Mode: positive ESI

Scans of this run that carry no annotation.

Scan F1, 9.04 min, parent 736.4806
* 121.102 (38)
* 307.269 (49)
* 309.278 (92)
* 323.260 (58)
* 324.262 (38)
* 369.161 (43)
* 485.288 (46)
* 495.330 (39)
* 732.472 (38)
* 732.505 (48)
* 733.501 (71)
* 733.549 (71)
* 734.506 (111)
* 736.484 (999)

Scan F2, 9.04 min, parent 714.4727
* 225.792 (30)
* 309.285 (91)
* 310.281 (31)
* 323.265 (34)
* 324.257 (47)
* 582.325 (31)
* 710.957 (42)
* 711.117 (34)
* 711.441 (70)
* 711.482 (69)
* 711.555 (49)
* 712.502 (78)
* 712.554 (51)
* 714.470 (999)

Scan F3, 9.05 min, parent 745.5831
* 221.191 (35)
* 323.254 (66)
* 324.259 (31)
* 690.103 (35)
* 708.191 (31)
* 714.982 (34)
* 715.487 (43)
* 741.998 (37)
* 742.473 (31)
* 742.583 (37)
* 742.973 (92)
* 743.470 (95)
* 743.566 (255)
* 745.581 (999)

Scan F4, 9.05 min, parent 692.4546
* 91.068 (69)
* 133.081 (83)
* 193.088 (85)
* 309.277 (124)
* 324.263 (79)
* 543.433 (71)
* 557.691 (88)
* 674.489 (85)
* 688.967 (87)
* 689.438 (157)
* 689.536 (94)
* 690.436 (98)
* 690.489 (96)
* 692.455 (999)

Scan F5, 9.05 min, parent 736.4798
* 188.151 (64)
* 279.231 (109)
* 309.278 (329)
* 365.998 (71)
* 535.658 (62)
* 564.883 (65)
* 680.797 (60)
* 732.496 (69)
* 732.979 (124)
* 733.517 (164)
* 733.967 (84)
* 733.993 (107)
* 734.500 (129)
* 736.479 (999)

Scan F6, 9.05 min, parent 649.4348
* 113.080 (87)
* 175.149 (55)
* 219.121 (55)
* 222.135 (55)
* 307.255 (55)
* 472.197 (66)
* 497.223 (62)
* 629.087 (64)
* 629.430 (74)
* 646.473 (187)
* 646.929 (74)
* 647.416 (180)
* 647.469 (545)
* 649.439 (999)

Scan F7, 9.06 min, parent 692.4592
* 95.086 (93)
* 182.111 (69)
* 253.229 (69)
* 283.845 (78)
* 309.279 (219)
* 310.280 (111)
* 323.256 (82)
* 339.257 (72)
* 479.349 (69)
* 681.965 (71)
* 689.467 (322)
* 690.466 (137)
* 690.518 (93)
* 692.458 (999)

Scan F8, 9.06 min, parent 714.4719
* 291.219 (75)
* 313.161 (81)
* 323.261 (128)
* 557.343 (87)
* 631.573 (102)
* 652.303 (87)
* 666.476 (77)
* 667.787 (98)
* 711.497 (137)
* 711.544 (141)
* 712.136 (132)
* 712.580 (130)
* 712.795 (85)
* 714.471 (999)

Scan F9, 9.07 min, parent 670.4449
* 109.100 (91)
* 151.155 (70)
* 255.093 (128)
* 309.282 (208)
* 323.262 (83)
* 380.247 (70)
* 412.367 (81)
* 425.375 (77)
* 654.596 (77)
* 667.439 (94)
* 667.485 (87)
* 667.545 (72)
* 667.982 (68)
* 670.442 (999)

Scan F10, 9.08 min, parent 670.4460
* 215.086 (67)
* 307.264 (67)
* 323.260 (60)
* 331.155 (58)
* 411.292 (62)
* 526.365 (54)
* 666.442 (127)
* 667.332 (60)
* 667.428 (82)
* 667.481 (58)
* 667.966 (56)
* 668.469 (87)
* 668.518 (87)
* 670.449 (999)

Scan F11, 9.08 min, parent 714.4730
* 133.095 (73)
* 173.160 (59)
* 305.094 (70)
* 309.278 (145)
* 357.212 (57)
* 491.745 (59)
* 696.490 (61)
* 710.515 (66)
* 710.973 (91)
* 711.470 (114)
* 711.991 (89)
* 712.089 (71)
* 712.487 (111)
* 714.467 (999)

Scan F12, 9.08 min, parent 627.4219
* 123.105 (58)
* 245.940 (56)
* 265.257 (58)
* 267.944 (61)
* 272.941 (69)
* 440.247 (74)
* 479.989 (60)
* 541.997 (83)
* 624.036 (999)
* 624.440 (130)
* 624.477 (125)
* 625.037 (305)
* 625.505 (97)
* 627.426 (172)

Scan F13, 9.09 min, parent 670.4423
* 133.104 (113)
* 142.122 (89)
* 184.079 (140)
* 283.278 (95)
* 411.350 (130)
* 627.187 (97)
* 627.977 (97)
* 644.404 (122)
* 667.442 (154)
* 667.493 (92)
* 667.967 (89)
* 668.459 (184)
* 668.501 (173)
* 670.449 (999)

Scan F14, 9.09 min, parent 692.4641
* 83.085 (56)
* 91.049 (45)
* 133.084 (42)
* 135.112 (44)
* 181.147 (45)
* 265.245 (65)
* 309.281 (61)
* 374.106 (44)
* 657.429 (45)
* 661.899 (42)
* 689.284 (72)
* 689.454 (127)
* 690.497 (71)
* 692.460 (999)

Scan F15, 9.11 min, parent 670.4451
* 133.079 (93)
* 177.156 (110)
* 223.106 (79)
* 237.034 (82)
* 261.256 (93)
* 405.267 (82)
* 443.054 (85)
* 591.848 (85)
* 640.354 (105)
* 648.486 (91)
* 666.942 (119)
* 667.398 (170)
* 667.511 (207)
* 670.443 (999)

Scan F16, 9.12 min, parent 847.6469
* 307.261 (196)
* 309.277 (249)
* 310.291 (144)
* 347.211 (119)
* 764.517 (144)
* 843.547 (142)
* 844.044 (435)
* 844.125 (112)
* 844.551 (296)
* 845.049 (212)
* 845.554 (408)
* 845.637 (400)
* 846.061 (305)
* 847.654 (999)

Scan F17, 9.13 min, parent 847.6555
* 309.273 (92)
* 556.378 (70)
* 803.547 (68)
* 843.547 (87)
* 843.633 (86)
* 844.047 (235)
* 844.564 (321)
* 844.655 (81)
* 845.007 (64)
* 845.060 (163)
* 845.559 (229)
* 845.653 (135)
* 846.045 (121)
* 847.647 (999)

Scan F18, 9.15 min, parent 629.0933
* 109.101 (95)
* 227.110 (98)
* 235.128 (98)
* 305.869 (98)
* 625.441 (142)
* 625.511 (124)
* 626.046 (118)
* 626.424 (245)
* 626.916 (257)
* 627.308 (139)
* 627.416 (420)
* 627.488 (103)
* 627.533 (136)
* 629.096 (999)

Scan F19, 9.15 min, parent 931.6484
* 89.059 (162)
* 147.116 (132)
* 844.543 (162)
* 848.589 (172)
* 849.046 (132)
* 927.632 (150)
* 927.687 (162)
* 928.033 (156)
* 928.280 (110)
* 928.584 (110)
* 929.111 (123)
* 929.591 (202)
* 929.695 (205)
* 931.645 (999)

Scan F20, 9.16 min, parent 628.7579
* 133.086 (65)
* 163.112 (56)
* 221.119 (55)
* 288.245 (49)
* 376.277 (49)
* 625.439 (64)
* 625.496 (79)
* 625.945 (70)
* 626.381 (61)
* 626.420 (89)
* 626.500 (50)
* 626.834 (56)
* 626.929 (70)
* 628.760 (999)

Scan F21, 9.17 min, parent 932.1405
* 302.710 (93)
* 311.299 (95)
* 489.242 (88)
* 847.547 (104)
* 848.566 (126)
* 851.562 (104)
* 928.119 (90)
* 928.630 (263)
* 929.169 (178)
* 929.661 (119)
* 929.711 (111)
* 930.140 (97)
* 930.635 (439)
* 932.142 (999)

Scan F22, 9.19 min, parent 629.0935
* 115.074 (92)
* 117.089 (134)
* 143.084 (58)
* 173.120 (56)
* 186.125 (121)
* 248.169 (58)
* 325.219 (124)
* 625.479 (87)
* 626.409 (138)
* 626.738 (61)
* 626.928 (73)
* 627.405 (121)
* 627.446 (56)
* 629.093 (999)

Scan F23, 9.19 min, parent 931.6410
* 845.549 (95)
* 847.567 (137)
* 848.087 (93)
* 848.565 (189)
* 849.076 (83)
* 880.268 (124)
* 927.658 (147)
* 928.088 (145)
* 928.584 (83)
* 928.647 (176)
* 928.702 (89)
* 928.952 (162)
* 929.640 (203)
* 931.649 (999)

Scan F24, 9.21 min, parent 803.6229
* 175.096 (69)
* 175.137 (84)
* 307.265 (143)
* 309.278 (93)
* 799.509 (156)
* 799.974 (89)
* 800.023 (93)
* 800.531 (145)
* 800.596 (64)
* 801.040 (157)
* 801.584 (208)
* 801.620 (240)
* 802.027 (153)
* 803.625 (999)

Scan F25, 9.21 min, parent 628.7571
* 177.086 (65)
* 190.901 (103)
* 411.357 (73)
* 466.067 (78)
* 541.770 (69)
* 544.444 (67)
* 612.428 (88)
* 625.037 (164)
* 625.467 (132)
* 625.940 (76)
* 626.408 (101)
* 626.532 (67)
* 626.910 (132)
* 628.762 (999)

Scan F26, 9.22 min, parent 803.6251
* 283.262 (41)
* 307.264 (48)
* 309.277 (65)
* 467.299 (40)
* 799.524 (46)
* 799.576 (57)
* 799.690 (36)
* 800.034 (43)
* 800.524 (62)
* 800.659 (40)
* 801.033 (71)
* 801.577 (143)
* 802.015 (97)
* 803.623 (999)

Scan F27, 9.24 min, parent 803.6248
* 97.066 (59)
* 241.209 (57)
* 307.268 (51)
* 309.283 (166)
* 325.225 (51)
* 554.875 (62)
* 719.979 (51)
* 756.102 (58)
* 799.594 (75)
* 800.023 (66)
* 800.503 (85)
* 801.537 (178)
* 802.049 (171)
* 803.623 (999)

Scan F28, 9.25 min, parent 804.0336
* 108.083 (114)
* 273.186 (109)
* 309.284 (102)
* 311.293 (163)
* 415.245 (107)
* 800.016 (187)
* 800.514 (213)
* 801.026 (218)
* 801.545 (449)
* 801.604 (276)
* 802.021 (124)
* 802.067 (209)
* 802.194 (160)
* 804.035 (999)

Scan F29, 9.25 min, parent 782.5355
* 83.086 (139)
* 117.090 (136)
* 175.129 (170)
* 241.252 (142)
* 309.277 (196)
* 311.295 (142)
* 465.355 (125)
* 501.276 (119)
* 778.539 (182)
* 779.552 (213)
* 780.042 (213)
* 780.518 (307)
* 781.019 (292)
* 782.524 (999)

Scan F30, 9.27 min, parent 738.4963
* 89.059 (102)
* 145.085 (67)
* 175.135 (85)
* 185.131 (80)
* 235.167 (89)
* 283.823 (67)
* 309.275 (67)
* 323.368 (67)
* 411.363 (80)
* 735.505 (293)
* 735.578 (87)
* 736.000 (156)
* 736.483 (137)
* 738.499 (999)

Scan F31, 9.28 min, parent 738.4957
* 141.086 (112)
* 185.120 (107)
* 299.209 (96)
* 307.258 (104)
* 309.273 (161)
* 338.262 (101)
* 401.231 (93)
* 703.487 (107)
* 735.522 (115)
* 735.985 (142)
* 736.129 (164)
* 736.499 (194)
* 736.982 (583)
* 738.502 (999)

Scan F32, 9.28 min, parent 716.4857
* 95.086 (179)
* 175.097 (163)
* 199.135 (142)
* 309.275 (139)
* 311.296 (325)
* 713.345 (176)
* 713.487 (247)
* 713.552 (142)
* 713.998 (206)
* 714.391 (169)
* 714.472 (284)
* 714.519 (149)
* 714.960 (206)
* 716.478 (999)

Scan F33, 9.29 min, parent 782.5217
* 117.089 (132)
* 175.133 (132)
* 177.117 (122)
* 307.257 (208)
* 311.297 (170)
* 702.469 (140)
* 739.034 (132)
* 779.026 (132)
* 779.487 (152)
* 779.531 (243)
* 779.589 (129)
* 780.025 (145)
* 780.550 (203)
* 782.530 (999)

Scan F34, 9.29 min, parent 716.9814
* 166.120 (91)
* 307.260 (202)
* 311.294 (126)
* 312.294 (83)
* 493.258 (89)
* 527.371 (91)
* 577.494 (94)
* 713.991 (83)
* 714.465 (170)
* 714.544 (162)
* 714.971 (248)
* 715.343 (109)
* 715.479 (999)
* 716.980 (334)

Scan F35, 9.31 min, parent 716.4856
* 227.127 (119)
* 307.253 (185)
* 405.212 (122)
* 410.704 (122)
* 663.855 (115)
* 702.358 (136)
* 713.549 (133)
* 714.308 (171)
* 714.392 (147)
* 714.443 (189)
* 714.490 (129)
* 714.556 (157)
* 714.978 (374)
* 716.479 (999)

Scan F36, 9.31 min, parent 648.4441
* 175.142 (219)
* 185.124 (138)
* 191.094 (147)
* 251.898 (133)
* 252.184 (143)
* 263.239 (147)
* 283.291 (138)
* 575.411 (176)
* 609.408 (157)
* 629.737 (167)
* 645.465 (395)
* 646.438 (243)
* 646.522 (171)
* 648.448 (999)

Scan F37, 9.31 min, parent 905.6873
* 233.173 (89)
* 339.325 (79)
* 571.285 (71)
* 612.865 (75)
* 737.495 (89)
* 814.478 (75)
* 819.541 (91)
* 825.806 (75)
* 826.548 (95)
* 902.090 (83)
* 902.637 (146)
* 903.078 (132)
* 903.567 (136)
* 905.692 (999)

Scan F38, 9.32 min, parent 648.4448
* 115.071 (109)
* 157.122 (92)
* 209.076 (67)
* 283.278 (105)
* 305.198 (67)
* 310.130 (78)
* 337.261 (84)
* 343.905 (82)
* 645.366 (107)
* 645.471 (235)
* 645.514 (132)
* 645.647 (73)
* 646.422 (122)
* 648.443 (999)

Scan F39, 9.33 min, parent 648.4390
* 81.031 (67)
* 199.035 (56)
* 244.164 (179)
* 264.270 (70)
* 376.214 (57)
* 419.363 (59)
* 439.371 (64)
* 612.406 (65)
* 645.425 (102)
* 645.475 (94)
* 645.938 (86)
* 646.448 (171)
* 646.531 (59)
* 648.437 (999)

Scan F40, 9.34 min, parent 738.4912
* 133.100 (65)
* 157.091 (81)
* 161.135 (65)
* 233.176 (112)
* 311.292 (162)
* 636.401 (69)
* 639.255 (73)
* 705.502 (99)
* 734.530 (95)
* 735.500 (142)
* 735.583 (97)
* 736.523 (170)
* 736.982 (69)
* 738.493 (999)

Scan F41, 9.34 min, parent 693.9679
* 121.101 (141)
* 157.096 (186)
* 310.285 (146)
* 311.296 (203)
* 355.244 (146)
* 367.104 (168)
* 481.340 (128)
* 545.350 (137)
* 628.369 (133)
* 690.438 (159)
* 691.455 (270)
* 691.474 (301)
* 692.107 (141)
* 693.967 (999)

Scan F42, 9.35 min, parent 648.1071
* 117.091 (98)
* 125.100 (63)
* 173.077 (62)
* 175.134 (50)
* 215.146 (58)
* 217.075 (45)
* 274.195 (45)
* 285.864 (52)
* 637.433 (42)
* 645.417 (58)
* 645.763 (44)
* 646.471 (81)
* 646.541 (126)
* 648.107 (999)

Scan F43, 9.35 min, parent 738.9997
* 80.057 (87)
* 101.056 (82)
* 175.133 (121)
* 307.267 (92)
* 323.260 (99)
* 487.318 (94)
* 579.388 (84)
* 658.969 (87)
* 723.987 (84)
* 732.398 (84)
* 736.034 (135)
* 736.985 (121)
* 737.490 (999)
* 738.996 (577)

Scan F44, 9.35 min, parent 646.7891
* 95.086 (854)
* 115.075 (612)
* 186.128 (580)
* 225.094 (596)
* 233.175 (693)
* 247.166 (564)
* 267.174 (612)
* 273.188 (999)
* 304.062 (580)
* 618.455 (564)
* 643.189 (629)
* 644.447 (886)
* 644.485 (919)
* 644.643 (661)

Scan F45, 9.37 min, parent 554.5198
* 216.102 (140)
* 252.269 (588)
* 264.270 (688)
* 265.272 (261)
* 282.277 (257)
* 313.270 (134)
* 506.486 (137)
* 518.491 (267)
* 519.326 (150)
* 536.507 (999)
* 537.506 (565)
* 543.966 (127)
* 551.626 (120)
* 551.882 (170)

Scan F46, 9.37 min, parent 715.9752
* 117.088 (205)
* 177.110 (118)
* 279.252 (158)
* 309.281 (202)
* 311.293 (283)
* 429.282 (121)
* 577.534 (125)
* 684.123 (121)
* 712.476 (209)
* 712.768 (121)
* 712.985 (155)
* 713.490 (172)
* 713.538 (195)
* 715.982 (999)

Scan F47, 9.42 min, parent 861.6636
* 117.092 (44)
* 778.518 (57)
* 802.876 (49)
* 826.067 (43)
* 835.024 (43)
* 857.551 (99)
* 857.667 (49)
* 858.089 (52)
* 858.573 (101)
* 859.087 (85)
* 859.557 (84)
* 859.602 (60)
* 859.646 (55)
* 861.662 (999)

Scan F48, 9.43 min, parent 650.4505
* 123.121 (40)
* 244.142 (56)
* 264.277 (43)
* 645.262 (40)
* 647.364 (305)
* 647.446 (65)
* 647.509 (49)
* 648.107 (653)
* 648.374 (202)
* 648.441 (999)
* 648.584 (47)
* 648.650 (48)
* 648.775 (535)
* 650.460 (76)

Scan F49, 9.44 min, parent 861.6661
* 249.107 (92)
* 309.278 (90)
* 755.040 (98)
* 792.583 (86)
* 808.497 (80)
* 857.586 (76)
* 858.084 (142)
* 858.264 (78)
* 858.572 (98)
* 858.652 (100)
* 859.084 (219)
* 859.594 (170)
* 860.063 (104)
* 861.666 (999)

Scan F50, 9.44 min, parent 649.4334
* 123.116 (232)
* 244.163 (443)
* 264.271 (288)
* 302.708 (267)
* 307.269 (281)
* 325.231 (556)
* 342.767 (232)
* 588.976 (232)
* 646.438 (267)
* 647.291 (239)
* 647.355 (380)
* 647.396 (443)
* 647.481 (267)
* 649.439 (999)

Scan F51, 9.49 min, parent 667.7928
* 117.092 (122)
* 125.099 (98)
* 227.809 (122)
* 386.749 (90)
* 445.309 (90)
* 467.314 (152)
* 559.950 (106)
* 664.465 (100)
* 665.435 (323)
* 665.774 (111)
* 665.951 (315)
* 666.212 (98)
* 666.249 (100)
* 667.788 (999)

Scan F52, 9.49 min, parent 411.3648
* 113.056 (41)
* 139.149 (46)
* 161.098 (87)
* 171.118 (93)
* 175.117 (81)
* 217.179 (58)
* 234.201 (47)
* 240.910 (41)
* 315.289 (61)
* 395.363 (43)
* 409.164 (41)
* 409.204 (99)
* 409.400 (44)
* 411.362 (999)

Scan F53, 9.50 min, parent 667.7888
* 115.076 (229)
* 255.153 (216)
* 308.223 (184)
* 309.250 (191)
* 311.295 (229)
* 639.415 (204)
* 648.119 (210)
* 664.473 (305)
* 664.984 (337)
* 665.350 (204)
* 665.453 (522)
* 665.954 (592)
* 666.215 (407)
* 667.782 (999)

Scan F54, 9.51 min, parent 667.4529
* 101.098 (146)
* 234.831 (135)
* 267.203 (139)
* 277.268 (116)
* 301.700 (116)
* 467.313 (203)
* 546.360 (120)
* 650.575 (169)
* 664.410 (128)
* 664.463 (270)
* 664.549 (255)
* 665.444 (319)
* 665.520 (173)
* 667.454 (999)

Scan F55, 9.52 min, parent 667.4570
* 108.086 (68)
* 172.067 (50)
* 186.126 (53)
* 295.120 (56)
* 302.202 (56)
* 369.255 (61)
* 380.692 (53)
* 646.790 (68)
* 663.447 (58)
* 664.425 (63)
* 664.461 (139)
* 665.463 (139)
* 665.560 (58)
* 667.456 (999)

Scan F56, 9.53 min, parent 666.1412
* 117.113 (491)
* 133.084 (999)
* 171.106 (671)
* 247.832 (835)
* 292.155 (524)
* 293.064 (573)
* 414.289 (541)
* 612.434 (557)
* 619.417 (491)
* 635.549 (622)
* 662.456 (721)
* 663.284 (671)
* 663.445 (655)
* 664.454 (982)

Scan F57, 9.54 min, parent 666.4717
* 115.074 (333)
* 121.102 (482)
* 183.058 (436)
* 247.833 (999)
* 395.336 (356)
* 440.217 (345)
* 561.356 (345)
* 599.437 (356)
* 648.204 (356)
* 662.569 (551)
* 663.427 (436)
* 663.519 (597)
* 663.957 (563)
* 664.601 (448)

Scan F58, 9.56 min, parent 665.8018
* 158.964 (372)
* 195.109 (340)
* 215.142 (351)
* 247.835 (510)
* 474.655 (340)
* 487.362 (361)
* 496.826 (383)
* 551.332 (574)
* 552.327 (414)
* 563.378 (340)
* 592.945 (351)
* 611.819 (340)
* 663.451 (999)
* 664.111 (372)

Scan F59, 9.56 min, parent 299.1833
* 123.112 (62)
* 124.089 (68)
* 153.089 (53)
* 153.167 (56)
* 168.034 (85)
* 189.009 (80)
* 191.080 (112)
* 257.177 (100)
* 263.093 (71)
* 279.223 (56)
* 281.141 (68)
* 283.175 (168)
* 297.129 (62)
* 299.183 (999)

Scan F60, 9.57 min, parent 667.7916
* 81.031 (55)
* 186.123 (49)
* 244.165 (59)
* 429.281 (45)
* 447.292 (41)
* 591.834 (39)
* 665.108 (37)
* 665.383 (75)
* 665.441 (53)
* 665.767 (58)
* 665.958 (184)
* 666.125 (54)
* 666.203 (168)
* 667.790 (999)

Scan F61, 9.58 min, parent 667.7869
* 81.031 (34)
* 175.136 (44)
* 215.145 (42)
* 278.202 (31)
* 278.935 (32)
* 351.241 (34)
* 389.244 (33)
* 665.114 (50)
* 665.305 (43)
* 665.459 (106)
* 665.957 (163)
* 666.201 (125)
* 666.271 (35)
* 667.789 (999)

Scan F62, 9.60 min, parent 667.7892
* 137.102 (48)
* 244.163 (47)
* 247.829 (59)
* 263.133 (45)
* 335.158 (44)
* 429.276 (37)
* 495.299 (46)
* 505.323 (46)
* 611.300 (37)
* 665.449 (108)
* 665.956 (171)
* 666.102 (43)
* 666.205 (97)
* 667.789 (999)

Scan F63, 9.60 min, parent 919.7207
* 117.084 (657)
* 242.074 (513)
* 323.267 (381)
* 677.974 (973)
* 749.486 (460)
* 789.986 (407)
* 835.560 (776)
* 841.569 (513)
* 850.590 (434)
* 904.204 (394)
* 915.280 (565)
* 916.117 (841)
* 916.619 (999)
* 916.954 (421)

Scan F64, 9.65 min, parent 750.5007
* 175.137 (161)
* 247.014 (148)
* 307.268 (186)
* 307.947 (144)
* 466.296 (165)
* 575.883 (186)
* 715.472 (233)
* 746.481 (203)
* 747.476 (334)
* 747.517 (402)
* 748.452 (190)
* 748.513 (207)
* 748.835 (237)
* 750.510 (999)

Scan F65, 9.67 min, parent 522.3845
* 81.030 (63)
* 91.053 (71)
* 190.901 (104)
* 273.115 (81)
* 355.141 (76)
* 391.276 (66)
* 416.983 (71)
* 427.307 (83)
* 446.978 (89)
* 483.731 (63)
* 507.560 (78)
* 519.297 (68)
* 519.328 (106)
* 522.383 (999)

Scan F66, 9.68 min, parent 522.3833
* 89.059 (62)
* 90.972 (74)
* 178.058 (100)
* 183.081 (69)
* 223.123 (62)
* 283.783 (64)
* 294.128 (83)
* 353.016 (64)
* 354.979 (69)
* 481.281 (76)
* 519.336 (150)
* 520.373 (83)
* 520.467 (71)
* 522.381 (999)

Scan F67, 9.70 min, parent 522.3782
* 99.037 (64)
* 123.049 (59)
* 190.901 (98)
* 293.065 (59)
* 306.161 (54)
* 333.250 (59)
* 354.997 (111)
* 357.238 (77)
* 409.218 (62)
* 457.116 (62)
* 482.302 (54)
* 506.499 (64)
* 519.339 (80)
* 522.382 (999)

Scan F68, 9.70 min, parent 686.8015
* 193.122 (84)
* 309.283 (71)
* 402.960 (69)
* 515.312 (76)
* 517.555 (69)
* 649.943 (73)
* 683.339 (84)
* 683.380 (84)
* 683.478 (201)
* 683.980 (187)
* 684.470 (378)
* 684.980 (126)
* 685.097 (73)
* 686.795 (999)

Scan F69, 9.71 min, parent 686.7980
* 209.133 (55)
* 283.256 (74)
* 309.883 (55)
* 403.241 (86)
* 555.913 (56)
* 563.372 (74)
* 571.397 (53)
* 683.485 (352)
* 683.981 (256)
* 684.472 (455)
* 684.593 (58)
* 684.822 (58)
* 684.960 (378)
* 686.791 (999)

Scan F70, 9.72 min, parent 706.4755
* 175.139 (172)
* 195.792 (99)
* 305.892 (140)
* 356.875 (96)
* 367.217 (102)
* 666.708 (105)
* 666.956 (121)
* 686.768 (131)
* 703.518 (386)
* 704.021 (300)
* 704.113 (102)
* 704.496 (207)
* 704.939 (144)
* 706.479 (999)

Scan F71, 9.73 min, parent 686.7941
* 215.146 (102)
* 253.107 (98)
* 260.802 (79)
* 267.124 (68)
* 309.272 (111)
* 374.241 (66)
* 627.584 (68)
* 630.770 (70)
* 683.486 (619)
* 683.978 (262)
* 684.458 (421)
* 684.774 (76)
* 684.957 (516)
* 686.787 (999)

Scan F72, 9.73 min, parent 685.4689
* 205.083 (194)
* 247.160 (188)
* 283.263 (503)
* 311.289 (342)
* 409.269 (235)
* 613.318 (221)
* 628.751 (309)
* 646.459 (221)
* 673.493 (201)
* 681.812 (201)
* 682.461 (637)
* 682.979 (201)
* 683.439 (235)
* 683.492 (999)

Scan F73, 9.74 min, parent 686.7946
* 81.029 (58)
* 157.106 (52)
* 181.080 (43)
* 247.826 (36)
* 523.385 (33)
* 667.996 (34)
* 669.841 (38)
* 683.480 (156)
* 684.000 (100)
* 684.354 (37)
* 684.470 (314)
* 684.967 (197)
* 685.136 (39)
* 686.800 (999)

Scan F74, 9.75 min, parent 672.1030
* 81.026 (108)
* 111.038 (83)
* 133.084 (129)
* 215.145 (136)
* 283.262 (113)
* 604.988 (92)
* 668.422 (118)
* 668.457 (125)
* 668.595 (92)
* 668.978 (102)
* 669.333 (90)
* 669.374 (85)
* 670.434 (173)
* 672.103 (999)

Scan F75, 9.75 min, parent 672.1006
* 117.090 (156)
* 215.818 (125)
* 233.175 (143)
* 244.151 (146)
* 277.180 (143)
* 283.266 (286)
* 409.286 (127)
* 503.312 (122)
* 668.798 (125)
* 669.457 (213)
* 669.570 (164)
* 670.348 (143)
* 670.445 (143)
* 672.107 (999)

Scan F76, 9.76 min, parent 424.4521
* 159.112 (56)
* 163.075 (71)
* 172.157 (71)
* 173.013 (60)
* 181.082 (62)
* 191.152 (62)
* 196.109 (60)
* 261.141 (53)
* 267.118 (73)
* 297.116 (53)
* 365.195 (83)
* 369.229 (60)
* 422.258 (73)
* 424.452 (999)

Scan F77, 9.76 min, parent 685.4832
* 81.031 (317)
* 115.077 (355)
* 179.069 (586)
* 225.110 (365)
* 266.179 (336)
* 309.281 (327)
* 311.194 (384)
* 429.279 (404)
* 487.295 (375)
* 580.850 (336)
* 621.758 (346)
* 682.466 (375)
* 683.476 (999)
* 683.961 (490)

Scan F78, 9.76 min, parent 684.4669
* 85.100 (175)
* 153.020 (260)
* 244.169 (288)
* 271.263 (181)
* 273.175 (237)
* 283.266 (209)
* 421.232 (186)
* 624.571 (226)
* 680.960 (378)
* 681.367 (361)
* 681.436 (243)
* 681.512 (248)
* 681.989 (237)
* 684.476 (999)

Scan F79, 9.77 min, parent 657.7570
* 166.132 (91)
* 195.057 (83)
* 272.111 (80)
* 284.282 (85)
* 290.063 (91)
* 372.250 (93)
* 380.747 (83)
* 447.297 (93)
* 620.578 (80)
* 651.455 (85)
* 653.971 (85)
* 654.931 (96)
* 655.441 (146)
* 657.757 (999)

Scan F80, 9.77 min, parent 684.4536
* 117.090 (587)
* 133.099 (539)
* 157.122 (460)
* 186.128 (539)
* 325.215 (492)
* 347.207 (635)
* 492.866 (523)
* 603.906 (745)
* 681.030 (618)
* 681.227 (904)
* 681.421 (745)
* 682.225 (476)
* 682.482 (999)
* 682.555 (618)

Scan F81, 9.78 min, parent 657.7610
* 101.064 (78)
* 183.062 (124)
* 192.105 (83)
* 234.088 (75)
* 253.118 (78)
* 283.254 (143)
* 297.704 (83)
* 312.091 (83)
* 321.140 (73)
* 655.333 (180)
* 655.380 (129)
* 655.465 (87)
* 655.769 (95)
* 657.764 (999)

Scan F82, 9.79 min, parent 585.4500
* 109.097 (87)
* 136.111 (87)
* 191.058 (78)
* 217.105 (87)
* 271.091 (91)
* 350.924 (78)
* 359.264 (87)
* 391.165 (97)
* 482.990 (78)
* 531.318 (94)
* 558.004 (97)
* 583.018 (103)
* 583.382 (123)
* 585.449 (999)

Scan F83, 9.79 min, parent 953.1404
* 283.272 (116)
* 867.615 (99)
* 868.072 (99)
* 868.623 (159)
* 869.586 (103)
* 873.099 (109)
* 918.287 (116)
* 949.145 (119)
* 950.147 (182)
* 950.600 (175)
* 950.674 (185)
* 950.944 (109)
* 951.140 (251)
* 953.140 (999)

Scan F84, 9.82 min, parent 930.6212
* 261.128 (113)
* 263.153 (77)
* 283.257 (106)
* 401.192 (91)
* 541.327 (77)
* 585.466 (122)
* 624.377 (77)
* 793.033 (106)
* 824.529 (80)
* 927.612 (214)
* 928.111 (124)
* 928.626 (110)
* 928.962 (80)
* 930.617 (999)

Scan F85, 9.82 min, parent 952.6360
* 283.262 (165)
* 345.187 (113)
* 473.245 (103)
* 628.427 (103)
* 810.381 (103)
* 865.090 (97)
* 871.080 (255)
* 871.572 (133)
* 948.653 (113)
* 949.482 (110)
* 949.632 (417)
* 950.126 (301)
* 950.657 (333)
* 952.635 (999)

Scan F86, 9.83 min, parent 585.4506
* 121.060 (63)
* 227.927 (54)
* 279.158 (105)
* 281.130 (63)
* 319.126 (69)
* 331.127 (54)
* 393.337 (67)
* 419.191 (58)
* 558.018 (121)
* 563.560 (95)
* 583.269 (69)
* 583.354 (116)
* 583.384 (99)
* 585.448 (999)

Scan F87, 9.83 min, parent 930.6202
* 214.138 (79)
* 333.218 (79)
* 602.279 (87)
* 794.505 (118)
* 804.046 (97)
* 826.177 (79)
* 847.547 (184)
* 888.345 (84)
* 893.135 (84)
* 900.593 (82)
* 927.615 (258)
* 928.132 (258)
* 928.632 (160)
* 930.617 (999)

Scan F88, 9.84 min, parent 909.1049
* 203.061 (74)
* 283.263 (318)
* 734.454 (78)
* 813.547 (71)
* 825.539 (119)
* 827.036 (89)
* 905.091 (78)
* 905.513 (104)
* 905.608 (179)
* 906.104 (270)
* 906.627 (205)
* 907.112 (329)
* 907.543 (95)
* 909.108 (999)

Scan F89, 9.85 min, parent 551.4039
* 85.100 (79)
* 165.079 (73)
* 228.063 (79)
* 239.133 (94)
* 278.293 (88)
* 293.206 (85)
* 331.213 (82)
* 339.244 (85)
* 355.167 (94)
* 355.190 (79)
* 546.027 (88)
* 549.241 (135)
* 549.351 (100)
* 551.402 (999)

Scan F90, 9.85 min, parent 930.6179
* 297.143 (90)
* 317.984 (87)
* 449.302 (90)
* 492.244 (125)
* 593.024 (90)
* 740.973 (87)
* 822.233 (87)
* 866.971 (111)
* 886.613 (100)
* 926.624 (103)
* 927.616 (505)
* 928.117 (437)
* 928.629 (239)
* 930.616 (999)

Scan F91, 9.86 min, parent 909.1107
* 83.082 (72)
* 283.263 (82)
* 309.284 (130)
* 371.106 (145)
* 575.108 (74)
* 826.565 (109)
* 886.619 (80)
* 905.600 (343)
* 906.093 (230)
* 906.613 (391)
* 907.099 (104)
* 907.280 (74)
* 907.586 (74)
* 909.110 (999)
